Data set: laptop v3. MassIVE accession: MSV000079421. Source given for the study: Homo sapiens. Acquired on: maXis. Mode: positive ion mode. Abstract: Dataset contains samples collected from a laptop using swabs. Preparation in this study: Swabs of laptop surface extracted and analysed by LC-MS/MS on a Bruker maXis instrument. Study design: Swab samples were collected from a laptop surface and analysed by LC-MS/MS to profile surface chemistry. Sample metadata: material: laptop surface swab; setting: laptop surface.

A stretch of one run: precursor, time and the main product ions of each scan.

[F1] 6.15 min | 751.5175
>70%: [751.518]
<10%: [46.906, 97.082, 137.094, 149.116, 184.076, 213.855, 223.131, 227.137, 233.066, 235.211, 263.167, 279.249, 302.223, 330.183, 366.173, 383.226, 433.228, 437.225, 439.242, 507.344, 508.296, 516.450, 596.699, 633.416, 748.505, 749.437, 749.480]

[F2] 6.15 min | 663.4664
>70%: [663.465]
10-30%: [184.074]
<10%: [107.087, 125.006, 154.083, 155.089, 156.122, 163.112, 167.071, 169.061, 197.094, 223.155, 249.180, 293.152, 309.173, 366.144, 384.358, 463.241, 477.308, 546.352, 547.349, 547.390, 581.482, 629.403, 644.423, 660.438, 661.397, 661.443]

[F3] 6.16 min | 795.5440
>70%: [795.544]
<10%: [119.087, 125.089, 127.034, 135.079, 143.086, 149.094, 161.062, 163.116, 173.134, 195.094, 211.171, 265.192, 286.991, 289.141, 351.204, 401.260, 415.235, 459.275, 481.232, 495.256, 538.327, 551.291, 604.374, 606.512, 793.435, 793.485, 793.528]

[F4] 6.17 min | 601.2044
>70%: [601.204]
30-70%: [233.079, 381.093]
10-30%: [382.096, 479.166]
<10%: [105.033, 121.106, 143.085, 167.105, 171.099, 184.069, 187.862, 191.111, 234.081, 249.109, 290.182, 321.216, 339.299, 365.136, 383.099, 399.213, 421.114, 477.279, 479.000, 480.166, 481.162, 570.358, 599.361]

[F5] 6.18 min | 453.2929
>70%: [453.293]
<10%: [109.098, 113.027, 122.065, 133.084, 153.092, 155.104, 167.109, 177.111, 193.154, 194.131, 205.117, 209.155, 215.145, 216.990, 229.072, 230.864, 256.180, 263.178, 311.274, 326.205, 377.701, 399.172, 410.345, 419.161, 435.320, 450.272, 451.292]

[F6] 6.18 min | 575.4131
>70%: [575.413]
<10%: [105.034, 108.101, 119.083, 121.065, 139.112, 149.061, 163.040, 163.075, 171.102, 207.173, 227.156, 233.132, 241.122, 261.105, 292.760, 333.192, 336.240, 367.007, 376.203, 390.241, 430.774, 484.535, 527.316, 541.294, 541.354, 541.847, 573.401]

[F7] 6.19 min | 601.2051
>70%: [601.204]
30-70%: [233.078]
10-30%: [381.095, 479.168]
<10%: [58.957, 67.043, 105.034, 119.048, 121.063, 121.098, 131.083, 135.078, 145.096, 165.065, 207.950, 221.134, 231.100, 234.081, 289.212, 303.084, 319.226, 331.231, 382.100, 480.167, 534.344, 564.369, 599.329, 599.363]

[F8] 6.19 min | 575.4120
>70%: [575.412]
<10%: [91.057, 105.032, 107.095, 109.102, 133.102, 149.060, 149.136, 153.049, 161.058, 163.075, 169.102, 189.165, 203.177, 231.127, 261.143, 287.113, 307.187, 355.012, 365.131, 398.707, 423.310, 455.363, 541.356, 572.340, 573.304, 573.323, 573.401]

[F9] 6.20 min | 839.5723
>70%: [839.571]
<10%: [93.072, 95.049, 125.095, 145.101, 157.128, 184.072, 187.149, 221.112, 227.128, 245.167, 261.108, 265.148, 319.107, 323.228, 325.287, 347.163, 370.191, 375.211, 393.250, 513.406, 565.305, 617.344, 657.385, 821.465, 835.561, 837.540, 837.590]

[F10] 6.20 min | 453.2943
>70%: [453.294]
<10%: [51.943, 70.056, 107.084, 119.089, 121.102, 133.086, 160.125, 161.098, 161.135, 209.156, 226.794, 251.113, 259.174, 282.201, 299.243, 311.257, 325.272, 346.173, 366.201, 371.213, 395.695, 435.304, 437.245, 437.308, 450.290, 450.779, 451.299]

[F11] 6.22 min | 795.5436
>70%: [795.543]
<10%: [146.113, 147.115, 149.094, 150.101, 155.105, 171.098, 177.089, 227.127, 241.031, 244.131, 285.130, 299.233, 318.178, 333.178, 408.249, 445.210, 457.333, 554.310, 587.847, 590.743, 677.400, 681.005, 792.520, 793.079, 793.459, 793.496, 793.561]

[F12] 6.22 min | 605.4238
>70%: [605.420]
<10%: [113.101, 137.096, 155.102, 161.108, 170.154, 171.099, 283.090, 293.170, 307.219, 319.111, 333.170, 335.179, 336.180, 337.236, 351.304, 365.131, 367.281, 411.360, 415.278, 420.338, 434.161, 453.260, 470.408, 550.310, 567.334, 578.841, 603.371]

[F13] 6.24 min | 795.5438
>70%: [795.544]
<10%: [117.073, 135.117, 147.115, 148.083, 189.159, 217.078, 226.949, 227.126, 259.210, 267.170, 298.164, 301.097, 305.115, 309.225, 347.184, 350.243, 450.297, 464.286, 481.251, 495.273, 611.357, 637.350, 639.113, 792.521, 793.376, 793.462, 793.515]

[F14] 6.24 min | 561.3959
>70%: [561.397]
<10%: [131.086, 134.065, 135.055, 141.052, 161.131, 169.102, 169.120, 187.157, 190.128, 193.120, 209.089, 238.264, 238.893, 241.115, 247.170, 249.137, 283.133, 320.185, 325.238, 357.248, 377.318, 466.458, 543.340, 547.363, 548.707, 559.339, 559.383]

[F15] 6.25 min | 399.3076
>70%: [399.308]
<10%: [105.076, 112.080, 131.096, 135.115, 150.045, 159.080, 161.103, 162.999, 164.845, 169.154, 173.137, 176.996, 209.055, 210.008, 210.054, 226.231, 227.123, 245.229, 280.150, 289.169, 291.360, 311.291, 312.291, 338.216, 354.288, 397.288, 397.354]

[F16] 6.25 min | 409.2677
>70%: [409.265]
10-30%: [102.062, 133.087, 145.105, 178.123, 233.087, 279.235, 310.194, 407.276]
<10%: [74.930, 107.082, 121.096, 133.010, 143.007, 149.103, 159.115, 173.100, 187.108, 197.137, 201.130, 203.137, 244.212, 251.125, 251.197, 291.116, 364.208, 393.289, 393.318]

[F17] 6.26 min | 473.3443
>70%: [473.345]
<10%: [109.101, 137.131, 143.088, 145.098, 171.188, 173.131, 203.123, 205.086, 225.165, 233.056, 235.156, 251.876, 271.085, 298.253, 303.181, 309.082, 311.232, 384.295, 388.477, 401.969, 431.298, 435.799, 441.793, 449.340, 456.284, 465.484, 471.320]

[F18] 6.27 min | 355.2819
>70%: [355.281]
10-30%: [105.067]
<10%: [97.105, 97.999, 107.084, 117.032, 123.080, 129.036, 142.041, 145.096, 156.117, 213.048, 213.114, 225.096, 227.063, 233.129, 235.140, 247.242, 252.141, 279.236, 291.751, 309.288, 315.156, 330.113, 335.191, 335.909, 353.159, 353.200]

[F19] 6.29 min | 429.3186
>70%: [429.318]
<10%: [91.054, 96.083, 107.099, 117.116, 119.086, 121.037, 148.071, 151.004, 157.102, 175.144, 183.115, 189.085, 189.159, 192.141, 193.054, 255.189, 279.199, 290.217, 300.866, 303.191, 305.161, 308.872, 309.211, 315.103, 347.298, 356.819, 415.092]

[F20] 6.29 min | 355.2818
>70%: [355.280]
10-30%: [97.967, 109.044, 111.080, 141.970, 155.090, 217.025, 261.223, 298.068, 353.261]
<10%: [71.904, 78.883, 101.062, 105.028, 109.108, 143.946, 163.047, 169.012, 185.095, 207.955, 245.177, 255.181, 269.141, 289.243, 319.190]

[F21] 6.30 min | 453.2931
>70%: [453.292]
<10%: [105.069, 124.079, 165.087, 169.102, 174.101, 187.089, 189.162, 193.085, 195.093, 195.138, 195.185, 196.105, 203.186, 207.105, 211.145, 251.204, 256.113, 288.269, 293.208, 329.222, 358.314, 376.334, 377.245, 392.139, 417.693, 435.307, 451.305]

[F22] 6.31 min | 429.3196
>70%: [429.319]
<10%: [107.080, 123.041, 159.115, 164.993, 171.102, 175.076, 179.130, 195.813, 197.137, 205.126, 211.157, 233.242, 247.277, 255.223, 272.059, 273.047, 298.278, 309.267, 311.294, 313.294, 331.000, 331.177, 333.199, 405.742, 426.000, 427.224, 427.448]

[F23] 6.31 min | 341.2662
>70%: [341.267]
10-30%: [100.075, 105.033, 107.086, 142.079, 227.043, 308.167]
<10%: [73.969, 106.037, 113.023, 133.061, 145.007, 147.115, 158.932, 163.075, 210.077, 239.103, 252.953, 269.131, 281.123, 285.216, 293.179, 314.218, 317.788, 329.143, 339.182]

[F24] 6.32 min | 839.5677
>70%: [839.570]
10-30%: [837.514]
<10%: [121.066, 121.104, 139.069, 160.125, 161.101, 184.071, 207.101, 225.156, 233.151, 335.229, 343.271, 365.143, 381.210, 421.270, 445.257, 448.275, 449.206, 468.225, 525.353, 569.342, 647.398, 663.451, 721.481, 835.490, 835.537, 836.508]

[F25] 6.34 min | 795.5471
>70%: [795.543]
<10%: [48.064, 107.088, 110.101, 127.034, 135.078, 179.112, 184.077, 201.161, 227.127, 249.147, 295.171, 307.212, 311.144, 323.199, 355.282, 356.283, 379.268, 397.291, 401.213, 491.301, 555.871, 607.366, 609.363, 683.354, 712.445, 792.996, 793.489]

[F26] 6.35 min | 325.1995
>70%: [325.198]
30-70%: [269.136]
10-30%: [114.951, 151.111, 195.063, 205.004, 210.140, 251.150]
<10%: [105.071, 129.971, 136.087, 157.092, 166.852, 167.063, 167.107, 177.052, 183.026, 205.118, 206.893, 213.071, 224.068, 227.093, 241.099, 257.033, 270.138, 270.928, 293.945, 307.193]

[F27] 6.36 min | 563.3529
>70%: [563.355]
30-70%: [325.199, 561.335]
10-30%: [169.095, 261.111, 265.141, 319.223, 375.246, 383.332]
<10%: [47.929, 63.971, 109.060, 111.095, 151.116, 153.088, 159.123, 175.150, 181.035, 199.147, 225.128, 229.136, 233.111, 236.215, 245.143, 249.141, 333.213, 375.252, 549.438]

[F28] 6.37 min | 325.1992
>70%: [325.198]
30-70%: [269.131]
10-30%: [91.055, 98.970, 100.972, 108.925, 111.048, 121.104, 124.989, 126.092, 131.948, 157.082, 159.112, 174.968, 178.991, 185.138, 217.077, 225.111, 225.149, 234.975, 267.190, 294.129, 305.126, 323.188]
<10%: [107.047, 133.104, 136.106, 147.083]

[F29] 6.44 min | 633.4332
>70%: [633.433]
30-70%: [631.422]
10-30%: [140.114, 219.142, 251.122, 251.154, 317.168, 335.189, 345.245, 365.321]
<10%: [104.109, 133.063, 160.052, 203.064, 225.116, 247.174, 259.113, 272.164, 307.270, 333.174, 361.226, 379.190, 395.363, 475.300, 503.321, 513.378, 553.371, 631.464]

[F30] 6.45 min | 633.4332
>70%: [633.434]
30-70%: [317.170, 631.414]
10-30%: [107.087, 117.065, 133.100, 134.061, 147.082, 149.092, 181.132, 183.214, 184.112, 197.095, 200.130, 207.096, 228.133, 248.044, 261.105, 267.115, 325.197, 334.111, 363.242, 391.175, 407.346, 459.194, 513.372, 514.380, 631.222]

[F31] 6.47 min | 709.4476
>70%: [707.491]
30-70%: [709.456]
<10%: [137.061, 149.104, 167.066, 181.124, 184.070, 194.075, 211.070, 211.094, 219.136, 225.039, 285.212, 339.182, 367.243, 398.286, 419.285, 437.212, 453.244, 521.323, 521.335, 522.342, 563.365, 605.439, 675.444, 705.334, 705.426, 706.452]

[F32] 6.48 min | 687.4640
>70%: [227.125, 685.421]
30-70%: [107.086, 109.100, 110.982, 125.095, 171.102, 177.089, 355.284, 366.329, 371.256, 397.209, 401.252, 415.224, 429.169, 445.255, 455.354, 497.310, 504.234, 619.425, 685.300]
10-30%: [155.115, 174.151, 233.160, 503.324, 620.455, 651.432, 684.465]

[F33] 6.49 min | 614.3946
>70%: [614.391]
<10%: [109.106, 110.064, 182.166, 183.139, 221.082, 223.147, 241.084, 256.218, 276.157, 293.227, 295.142, 313.693, 325.196, 365.138, 425.344, 429.273, 441.328, 473.217, 477.257, 489.256, 531.388, 547.336, 569.317, 594.345, 611.385, 611.421, 612.415]

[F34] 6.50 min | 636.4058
>70%: [633.432, 636.400]
30-70%: [317.175, 633.329, 634.438]
10-30%: [111.118, 135.067, 149.126, 163.112, 227.130, 251.134, 293.178, 293.216, 295.164, 311.260, 318.175, 319.184, 320.192, 321.232, 325.198, 335.176, 335.244, 339.255, 449.315, 575.312, 621.402, 634.339, 634.560]

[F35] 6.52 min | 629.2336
>70%: [261.110, 409.125, 629.234]
30-70%: [507.198]
10-30%: [105.033, 243.100, 257.872, 262.117, 267.163, 287.087, 317.173, 333.168, 345.205, 388.249, 508.207, 592.384, 593.376, 626.362]
<10%: [109.061, 129.068, 135.122, 145.099, 225.159, 339.242, 391.289, 409.195, 410.126, 627.401]

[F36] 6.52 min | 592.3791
>70%: [592.379]
10-30%: [551.331, 552.334, 589.372, 589.397]
<10%: [133.109, 169.120, 211.090, 222.087, 250.168, 279.119, 291.154, 294.225, 335.259, 387.283, 430.291, 431.242, 494.230, 507.303, 509.276, 545.310, 554.359, 573.407, 575.345, 575.395, 590.359, 590.400, 590.424]

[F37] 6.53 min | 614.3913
>70%: [614.386]
30-70%: [611.368]
10-30%: [118.991, 171.108, 185.129, 217.123, 261.108, 278.180, 295.198, 306.068, 311.284, 317.205, 319.214, 325.209, 333.202, 388.248, 405.250, 429.310, 497.298, 501.043, 519.522, 549.378, 561.341, 584.361, 611.424, 611.963, 612.397, 612.451]

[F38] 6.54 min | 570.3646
>70%: [570.366]
<10%: [105.073, 133.108, 144.072, 168.100, 186.991, 188.105, 201.150, 209.115, 225.128, 225.170, 267.157, 276.150, 288.978, 308.196, 321.196, 342.184, 348.269, 359.217, 375.192, 380.189, 388.257, 430.085, 492.312, 527.350, 567.374, 567.857, 568.364]

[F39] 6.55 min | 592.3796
>70%: [551.332, 592.380]
30-70%: [311.250, 552.333, 553.345, 589.361, 589.423, 590.380, 590.429]
10-30%: [113.080, 125.067, 151.033, 187.108, 223.091, 233.190, 251.127, 275.160, 292.119, 312.254, 337.106, 348.288, 355.283, 380.445, 388.395, 435.317, 475.290, 554.348, 575.388]

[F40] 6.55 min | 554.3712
>70%: [554.367]
10-30%: [551.333, 551.374, 552.347]
<10%: [97.103, 135.124, 145.095, 163.072, 173.095, 181.086, 188.976, 193.110, 205.080, 223.131, 227.120, 227.139, 245.136, 246.146, 255.101, 265.160, 273.250, 302.160, 302.209, 306.152, 308.201, 311.264, 313.271, 434.239]

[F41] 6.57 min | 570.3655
>70%: [570.365]
30-70%: [567.365, 567.397, 568.374]
10-30%: [109.065, 139.120, 155.105, 186.907, 194.164, 199.153, 208.108, 211.148, 251.128, 267.147, 297.149, 301.171, 330.305, 349.172, 350.690, 359.214, 359.284, 363.245, 364.220, 368.311, 371.711, 387.338, 567.278, 568.326]

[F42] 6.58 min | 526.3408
>70%: [526.340]
<10%: [47.915, 95.119, 108.039, 108.089, 123.124, 133.087, 149.087, 153.093, 159.120, 161.073, 167.133, 191.142, 201.155, 209.123, 210.118, 213.123, 231.124, 257.129, 303.237, 474.312, 480.852, 491.369, 507.312, 523.318, 523.351, 523.866, 524.357]

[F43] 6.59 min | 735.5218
>70%: [735.520]
10-30%: [733.462]
<10%: [95.054, 123.078, 123.098, 125.100, 165.122, 191.147, 195.143, 245.136, 306.034, 349.198, 389.258, 418.223, 435.247, 437.217, 438.198, 479.283, 480.281, 486.401, 543.414, 547.317, 547.363, 553.314, 717.437, 719.440, 732.449, 733.413]

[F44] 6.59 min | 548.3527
>70%: [548.354]
30-70%: [545.344, 546.348]
10-30%: [335.214, 510.381]
<10%: [95.049, 100.908, 111.044, 135.080, 137.136, 151.082, 159.115, 162.101, 165.161, 169.108, 175.073, 187.160, 220.186, 224.136, 261.115, 275.167, 299.135, 321.236, 383.259, 399.235, 437.370, 492.781, 545.480]

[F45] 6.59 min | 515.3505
>70%: [515.355]
30-70%: [513.349]
10-30%: [105.069, 153.098, 167.884, 209.098, 223.093, 245.145, 246.142, 277.130, 287.152, 309.299, 313.277, 357.135, 363.120, 397.265, 448.296, 512.367]
<10%: [108.853, 109.104, 113.074, 166.092, 186.988, 210.132, 260.154, 441.284, 454.315, 482.816]

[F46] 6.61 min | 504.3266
>70%: [504.327]
<10%: [111.078, 112.841, 126.068, 133.082, 139.061, 163.111, 177.155, 186.108, 207.887, 216.167, 223.094, 231.033, 233.115, 235.129, 237.231, 267.163, 269.144, 273.180, 274.180, 275.015, 290.265, 293.208, 306.131, 319.225, 403.278, 501.376, 502.299]

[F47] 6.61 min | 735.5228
>70%: [735.519]
10-30%: [733.464]
<10%: [125.096, 141.095, 155.142, 161.017, 172.098, 177.129, 213.103, 231.130, 255.105, 279.159, 281.253, 293.284, 303.229, 321.246, 370.248, 417.230, 427.405, 435.241, 467.201, 506.363, 547.360, 621.427, 658.446, 690.446, 719.449, 732.466]

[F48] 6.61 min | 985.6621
>70%: [985.661]
10-30%: [983.596]
<10%: [89.016, 107.092, 121.101, 155.078, 207.150, 227.134, 253.152, 312.176, 325.172, 331.184, 370.256, 386.227, 455.227, 489.304, 505.318, 516.319, 519.306, 535.344, 559.333, 573.339, 616.430, 685.299, 981.517, 982.581, 983.516, 983.645]

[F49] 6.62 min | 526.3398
>70%: [526.339]
10-30%: [109.104, 135.115, 183.136, 191.179, 209.117, 217.127, 259.130, 273.180, 407.261, 469.360, 523.360, 524.335]
<10%: [126.101, 133.104, 164.120, 175.118, 179.135, 195.101, 274.183, 285.175, 309.192, 315.209, 321.234, 337.200, 341.714, 377.291, 523.312]

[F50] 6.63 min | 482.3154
>70%: [482.313]
<10%: [121.102, 131.087, 155.078, 155.100, 161.132, 175.147, 187.147, 189.164, 191.109, 197.085, 207.772, 230.151, 238.120, 325.290, 326.263, 363.251, 417.023, 422.826, 456.370, 465.307, 478.331, 479.307, 480.245, 480.309, 480.345, 480.392, 480.777]

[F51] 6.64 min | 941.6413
>70%: [941.641]
<10%: [125.097, 131.082, 145.102, 153.094, 167.107, 179.112, 184.063, 199.998, 243.126, 261.311, 270.137, 427.208, 429.209, 433.052, 459.252, 473.314, 485.245, 489.301, 533.346, 615.419, 713.382, 723.994, 747.447, 929.535, 937.596, 938.558, 939.568]
